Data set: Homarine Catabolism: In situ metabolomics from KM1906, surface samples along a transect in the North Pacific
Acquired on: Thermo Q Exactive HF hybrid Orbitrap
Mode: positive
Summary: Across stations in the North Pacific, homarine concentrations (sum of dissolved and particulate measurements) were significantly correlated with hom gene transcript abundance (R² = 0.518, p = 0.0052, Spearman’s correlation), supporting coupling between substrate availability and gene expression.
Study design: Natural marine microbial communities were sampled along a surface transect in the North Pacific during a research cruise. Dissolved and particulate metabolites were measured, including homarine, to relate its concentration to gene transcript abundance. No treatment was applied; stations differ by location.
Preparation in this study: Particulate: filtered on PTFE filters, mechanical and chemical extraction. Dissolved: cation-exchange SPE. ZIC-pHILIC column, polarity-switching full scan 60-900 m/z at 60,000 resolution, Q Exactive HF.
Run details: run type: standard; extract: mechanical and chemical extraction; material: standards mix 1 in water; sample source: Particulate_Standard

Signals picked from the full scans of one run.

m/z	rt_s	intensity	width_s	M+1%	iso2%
181.122	238	2.6e4	5	-	-
366.373	239	3.4e4	133	-	-
262.144	239	3.0e4	23	-	-
334.311	239	2.8e4	81	-	-
106.053	240	4.3e4	112	-	-
121.084	240	1.2e5	7	-	-
187.126	240	2.6e4	114	-	-
126.066	240	2.4e4	29	-	-
94.547	241	4.2e4	8	-	-
228.232	241	4.2e4	92	-	-
663.454	241	3.1e4	102	-	-
397.166	241	3.0e4	6	-	-
105.034	242	4.2e4	41	-	-
82.053	243	3.0e4	35	-	-
314.147	243	2.8e4	29	-	-
127.074	244	5.1e4	7	-	-
104.058	244	4.2e4	8	-	-
186.185	244	3.3e4	37	-	-
590.064	244	3.0e4	13	-	-
115.076	244	2.8e4	11	-	-
65.027	244	2.7e4	27	-	-
115.087	246	5.2e4	18	-	-
419.316	246	5.0e4	58	-	-
94.546	246	4.9e4	25	-	-
246.243	246	4.2e4	15	-	-
371.327	246	3.9e4	22	-	-
469.939	246	3.0e4	61	-	-
64.017	246	2.9e4	15	-	-
343.154	247	6.0e4	21	-	-
368.097	247	3.4e4	23	-	-
144.077	248	3.6e4	6	-	-
150.077	248	2.9e4	26	-	-
536.165	248	2.5e4	5	-	-
84.064	249	6.1e4	83	-	-
205.086	249	2.9e4	26	-	-
392.288	250	5.2e4	236	-	-
167.154	250	3.2e4	29	-	-
227.176	250	5.3e4	12	-	-
475.298	250	4.3e4	68	-	-
77.039	250	3.1e4	18	-	-
229.199	251	4.1e4	11	-	-
227.184	252	4.7e4	14	-	-
89.060	252	4.7e4	30	-	-
144.066	253	5.1e4	35	-	-
329.280	253	4.8e4	15	-	-
100.113	255	1.1e5	406	-	-
101.071	255	8.3e4	5	-	-
112.087	255	7.7e4	10	-	-
140.143	255	6.0e4	33	-	-
232.341	255	5.8e4	11	-	-
110.072	255	5.3e4	13	-	-
298.097	255	5.1e4	7	-	-
332.186	255	4.5e4	9	-	-
234.185	255	4.4e4	12	-	-
109.076	255	3.8e4	10	-	-
138.091	255	3.3e4	9	-	-
340.349	256	5.8e4	15	-	-
85.051	256	5.2e4	6	-	-
216.095	256	4.2e4	16	-	-
131.049	256	4.0e4	14	-	-
96.045	257	7.6e4	22	-	-
227.299	257	7.3e4	6	-	-
104.058	257	4.0e4	8	-	-
366.373	257	3.8e4	11	-	-
108.045	257	3.3e4	7	-	-
125.090	258	8.3e4	20	-	-
60.058	258	5.3e4	21	-	-
111.056	258	4.5e4	13	-	-
123.957	258	3.4e4	9	-	-
70.041	258	3.4e4	9	-	-
279.159	259	7.8e4	206	-	-
85.077	259	6.9e4	10	-	-
425.267	259	5.4e4	11	-	-
244.264	259	4.9e4	23	-	-
297.041	259	4.6e4	8	-	-
93.070	259	3.8e4	10	-	-
97.040	259	7.5e4	17	-	-
227.211	259	6.8e4	22	-	-
334.311	259	4.7e4	7	-	-
171.138	259	4.5e4	177	-	-
77.039	259	3.7e4	6	-	-
288.290	260	5.1e4	28	-	-
107.049	261	4.8e4	17	-	-
411.989	261	4.7e4	13	-	-
294.207	261	4.1e4	8	-	-
208.127	262	9.1e4	226	-	-
357.098	262	6.2e4	15	-	-
189.113	263	8.3e4	22	-	-
232.418	263	5.5e4	4	-	-
124.044	263	5.5e4	23	-	-
89.108	263	5.1e4	13	-	-
198.185	264	6.3e4	22	-	-
102.034	264	5.2e4	24	-	-
102.128	264	3.4e4	4	-	-
358.201	265	9.6e4	61	-	-
255.047	265	7.8e4	23	-	-
98.985	265	7.4e4	58	-	-
164.136	265	4.7e4	14	-	-
298.097	265	4.2e4	5	-	-
84.045	265	3.7e4	9	-	-
